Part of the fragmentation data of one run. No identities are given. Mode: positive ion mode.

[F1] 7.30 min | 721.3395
mass/charge | 719.536 | 719.424 | 718.955 | 716.776 | 714.559 | 704.697 | 420.319 | 330.225 | 311.293 | 308.044 | 286.191 | 262.200 | 243.153 | 241.155 | 234.179 | 177.092 | 132.115 | 105.030
Int. | 75 | 78 | 75 | 78 | 75 | 72 | 84 | 69 | 81 | 72 | 72 | 69 | 81 | 66 | 75 | 100 | 75 | 69

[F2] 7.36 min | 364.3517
mass/charge | 348.311 | 347.314 | 339.161 | 329.824 | 325.857 | 320.282 | 320.133 | 299.899 | 290.854 | 286.269 | 285.275 | 221.916 | 181.957 | 164.078 | 152.099 | 151.096 | 133.087 | 95.015
Int. | 28 | 94 | 18 | 21 | 18 | 17 | 20 | 23 | 18 | 15 | 29 | 21 | 22 | 33 | 25 | 100 | 47 | 20

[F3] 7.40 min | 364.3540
mass/charge | 347.300 | 325.193 | 321.133 | 243.098 | 184.884 | 151.095 | 107.967 | 98.960
Int. | 34 | 61 | 61 | 100 | 50 | 50 | 58 | 53

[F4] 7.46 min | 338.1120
mass/charge | 338.108 | 283.272 | 266.172 | 203.014
Int. | 100 | 25 | 25 | 28

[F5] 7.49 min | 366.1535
mass/charge | 356.138 | 321.190 | 284.814 | 244.103 | 243.101 | 159.112 | 151.100
Int. | 50 | 47 | 47 | 65 | 53 | 100 | 72

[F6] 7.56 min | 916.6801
mass/charge | 789.989 | 677.974 | 657.966 | 635.951 | 565.960 | 453.948 | 369.207 | 321.928 | 309.276 | 270.925 | 252.954 | 250.911 | 248.916 | 244.174 | 236.962 | 229.922 | 177.108 | 153.988
Int. | 100 | 79 | 32 | 27 | 63 | 35 | 31 | 69 | 79 | 26 | 27 | 30 | 30 | 27 | 70 | 61 | 26 | 28

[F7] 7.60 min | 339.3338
mass/charge | 337.198 | 337.104 | 331.213 | 321.312 | 303.298 | 301.139 | 274.823 | 255.226 | 251.233 | 219.211 | 209.188 | 181.164 | 167.142 | 125.137 | 125.095 | 121.098 | 107.087 | 105.035
Int. | 6 | 100 | 9 | 7 | 10 | 6 | 6 | 6 | 5 | 6 | 5 | 11 | 6 | 7 | 5 | 5 | 6 | 8

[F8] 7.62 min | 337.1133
mass/charge | 335.256 | 335.218 | 335.187 | 331.216 | 322.320 | 321.311 | 319.279 | 313.212 | 295.193 | 276.252 | 164.101 | 143.102 | 111.017
Int. | 32 | 42 | 45 | 62 | 93 | 100 | 57 | 35 | 42 | 70 | 50 | 47 | 47

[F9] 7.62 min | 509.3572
mass/charge | 507.365 | 506.342 | 465.806 | 443.179 | 366.804 | 359.211 | 356.075 | 355.073 | 316.808 | 283.178 | 275.260 | 257.248 | 239.233 | 218.126 | 213.116 | 189.168 | 97.100
Int. | 55 | 43 | 50 | 43 | 50 | 37 | 52 | 40 | 52 | 50 | 65 | 100 | 48 | 52 | 50 | 57 | 57

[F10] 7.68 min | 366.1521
mass/charge | 349.308 | 243.094 | 240.238 | 237.176 | 235.211 | 183.063
Int. | 100 | 64 | 76 | 76 | 76 | 84

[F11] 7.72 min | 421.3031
mass/charge | 419.270 | 415.025 | 405.348 | 377.320 | 359.206 | 341.182 | 339.294 | 339.183 | 336.169 | 247.241 | 220.059 | 201.019 | 195.122 | 177.108 | 171.135 | 166.057 | 133.081
Int. | 56 | 40 | 100 | 40 | 37 | 37 | 40 | 44 | 29 | 42 | 40 | 46 | 96 | 40 | 37 | 37 | 48

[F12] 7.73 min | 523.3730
mass/charge | 521.342 | 521.211 | 520.338 | 489.846 | 485.370 | 444.498 | 423.325 | 365.139 | 313.273 | 268.131 | 250.909 | 230.216 | 211.095 | 203.065 | 199.132 | 103.078
Int. | 100 | 49 | 32 | 27 | 33 | 26 | 27 | 33 | 26 | 34 | 26 | 26 | 18 | 40 | 29 | 33

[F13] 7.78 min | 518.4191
mass/charge | 515.339 | 484.372 | 483.364 | 481.348 | 377.196 | 321.171 | 314.275 | 313.273 | 245.138 | 243.124 | 228.129 | 227.127 | 189.114 | 178.097 | 177.090 | 141.119 | 117.093 | 109.069
Int. | 8 | 9 | 36 | 9 | 10 | 10 | 25 | 56 | 69 | 13 | 11 | 100 | 11 | 12 | 8 | 12 | 8 | 8

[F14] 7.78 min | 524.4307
mass/charge | 522.589 | 522.405 | 522.346 | 522.199 | 521.346 | 521.213 | 508.438 | 479.399 | 440.108 | 329.297 | 311.179 | 283.183 | 257.260 | 249.133 | 199.157 | 177.112 | 133.102
Int. | 15 | 27 | 68 | 25 | 100 | 17 | 24 | 43 | 23 | 27 | 29 | 29 | 25 | 23 | 24 | 21 | 26

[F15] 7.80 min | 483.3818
mass/charge | 481.820 | 481.349 | 480.385 | 451.661 | 435.372 | 353.871 | 342.155 | 277.890 | 240.140 | 227.129 | 171.099 | 168.988 | 135.000 | 125.097 | 109.102 | 109.019 | 105.070 | 97.102
Int. | 24 | 56 | 40 | 25 | 100 | 26 | 25 | 29 | 23 | 52 | 44 | 24 | 24 | 42 | 25 | 23 | 22 | 23

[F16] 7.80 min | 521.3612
mass/charge | 519.359 | 485.386 | 484.369 | 483.365 | 479.393 | 315.289 | 313.273 | 311.175 | 287.855 | 285.139 | 265.251 | 245.136 | 228.133 | 227.126 | 197.240 | 173.102 | 150.090 | 125.096
Int. | 15 | 33 | 54 | 100 | 33 | 22 | 41 | 16 | 14 | 13 | 14 | 36 | 14 | 84 | 16 | 14 | 15 | 33

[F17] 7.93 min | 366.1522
mass/charge | 345.241 | 326.173 | 269.233 | 262.980 | 243.097 | 231.004 | 217.196 | 213.169 | 207.071 | 201.166 | 199.155 | 174.988 | 173.138 | 171.135 | 150.027 | 133.101 | 127.984 | 111.075
Int. | 67 | 63 | 63 | 73 | 100 | 80 | 77 | 67 | 70 | 70 | 70 | 67 | 63 | 77 | 77 | 63 | 80 | 70

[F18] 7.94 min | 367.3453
mass/charge | 365.136 | 353.124 | 285.263 | 253.998 | 247.240 | 243.097 | 213.163 | 173.154 | 159.114 | 149.098 | 145.100 | 141.112 | 138.135 | 117.071 | 107.081 | 105.069 | 103.052 | 93.068
Int. | 100 | 3 | 3 | 3 | 4 | 4 | 3 | 3 | 5 | 3 | 6 | 2 | 3 | 4 | 3 | 4 | 2 | 3

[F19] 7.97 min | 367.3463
mass/charge | 365.136 | 324.325 | 320.827 | 267.266 | 243.097 | 225.224 | 171.122 | 158.108 | 119.085
Int. | 100 | 4 | 7 | 5 | 14 | 7 | 6 | 7 | 6

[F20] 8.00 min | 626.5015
mass/charge | 604.438 | 465.347 | 447.294 | 403.218 | 399.234 | 372.105 | 330.731 | 330.235 | 292.219 | 274.086 | 273.191 | 272.201 | 266.850 | 214.156 | 174.157 | 173.150 | 161.092 | 131.087
Int. | 40 | 48 | 55 | 41 | 40 | 50 | 43 | 48 | 40 | 40 | 53 | 43 | 41 | 100 | 45 | 41 | 41 | 43

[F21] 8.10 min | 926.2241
mass/charge | 924.017 | 923.014 | 922.010 | 865.092 | 791.009 | 786.946 | 678.989 | 515.320 | 289.241 | 262.200 | 233.172 | 231.193 | 175.129 | 174.157 | 173.153 | 117.091 | 116.118 | 115.108
Int. | 10 | 62 | 100 | 3 | 3 | 2 | 2 | 3 | 4 | 2 | 3 | 5 | 2 | 3 | 6 | 6 | 2 | 4

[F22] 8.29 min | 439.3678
mass/charge | 302.106 | 269.869 | 217.205 | 209.090 | 203.136 | 191.180 | 189.158 | 165.067 | 125.137 | 121.100 | 109.099 | 91.051
Int. | 100 | 79 | 79 | 79 | 88 | 88 | 79 | 100 | 83 | 96 | 67 | 88

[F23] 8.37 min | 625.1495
mass/charge | 623.477 | 623.144 | 619.783 | 619.453 | 619.115 | 618.840 | 618.799 | 618.133 | 617.800 | 617.467 | 422.348 | 298.743 | 243.175 | 233.173 | 214.157 | 173.153 | 117.090 | 115.112
Int. | 73 | 100 | 48 | 48 | 48 | 32 | 32 | 54 | 83 | 82 | 29 | 44 | 34 | 31 | 31 | 53 | 56 | 52

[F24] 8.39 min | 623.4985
mass/charge | 619.785 | 619.461 | 619.124 | 618.460 | 618.148 | 617.803 | 617.467 | 388.287 | 337.103 | 321.251 | 298.744 | 269.717 | 243.175 | 233.175 | 175.134 | 173.152 | 117.091 | 115.110
Int. | 25 | 50 | 64 | 27 | 67 | 69 | 100 | 26 | 28 | 28 | 30 | 29 | 29 | 33 | 26 | 71 | 62 | 39

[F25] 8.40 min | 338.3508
mass/charge | 336.191 | 323.314 | 322.320 | 321.310 | 319.276 | 304.298 | 303.303 | 296.288 | 247.238 | 226.218 | 223.200 | 191.178 | 185.167 | 180.995 | 142.122 | 139.111 | 111.120 | 93.068
Int. | 30 | 34 | 30 | 100 | 33 | 29 | 53 | 36 | 33 | 53 | 30 | 37 | 32 | 33 | 69 | 29 | 38 | 32

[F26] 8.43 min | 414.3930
mass/charge | 396.367 | 395.365 | 301.140 | 255.205 | 219.220 | 219.166 | 213.053 | 199.145 | 191.139 | 174.137 | 160.122 | 159.117 | 158.110 | 145.104 | 142.074 | 107.087 | 105.070 | 95.085
Int. | 48 | 100 | 16 | 23 | 14 | 14 | 17 | 20 | 14 | 24 | 17 | 35 | 14 | 18 | 14 | 18 | 14 | 14

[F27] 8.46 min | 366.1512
mass/charge | 300.915 | 243.222 | 243.097 | 118.966
Int. | 80 | 100 | 80 | 92

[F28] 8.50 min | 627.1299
mass/charge | 625.465 | 625.129 | 624.795 | 624.474 | 623.818 | 623.475 | 621.423 | 620.116 | 619.454 | 619.120 | 618.131 | 445.303 | 299.238 | 269.717 | 243.178 | 233.175 | 231.192 | 173.153
Int. | 59 | 100 | 44 | 10 | 9 | 10 | 18 | 11 | 29 | 14 | 10 | 9 | 12 | 10 | 13 | 10 | 15 | 19

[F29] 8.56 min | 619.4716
mass/charge | 617.802 | 617.466 | 472.857 | 414.823 | 405.317 | 379.295 | 327.760 | 321.262 | 299.741 | 289.236 | 270.219 | 269.722 | 243.177 | 231.201 | 175.134 | 173.154 | 117.091 | 115.112
Int. | 100 | 71 | 24 | 22 | 23 | 31 | 24 | 38 | 24 | 28 | 35 | 23 | 24 | 23 | 27 | 36 | 48 | 35

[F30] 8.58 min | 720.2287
mass/charge | 718.659 | 715.910 | 714.535 | 714.205 | 545.377 | 429.276 | 419.961 | 356.768 | 317.701 | 301.216 | 298.738 | 284.266 | 283.264 | 233.171 | 231.199 | 175.129 | 173.153 | 117.090
Int. | 63 | 28 | 71 | 52 | 44 | 27 | 27 | 29 | 27 | 33 | 37 | 76 | 100 | 60 | 31 | 38 | 82 | 38

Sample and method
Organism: Homo sapiens
Mass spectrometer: maXis
Study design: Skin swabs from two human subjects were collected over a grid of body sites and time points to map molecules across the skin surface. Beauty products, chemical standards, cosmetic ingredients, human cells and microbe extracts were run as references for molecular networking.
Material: skin swab
Dataset: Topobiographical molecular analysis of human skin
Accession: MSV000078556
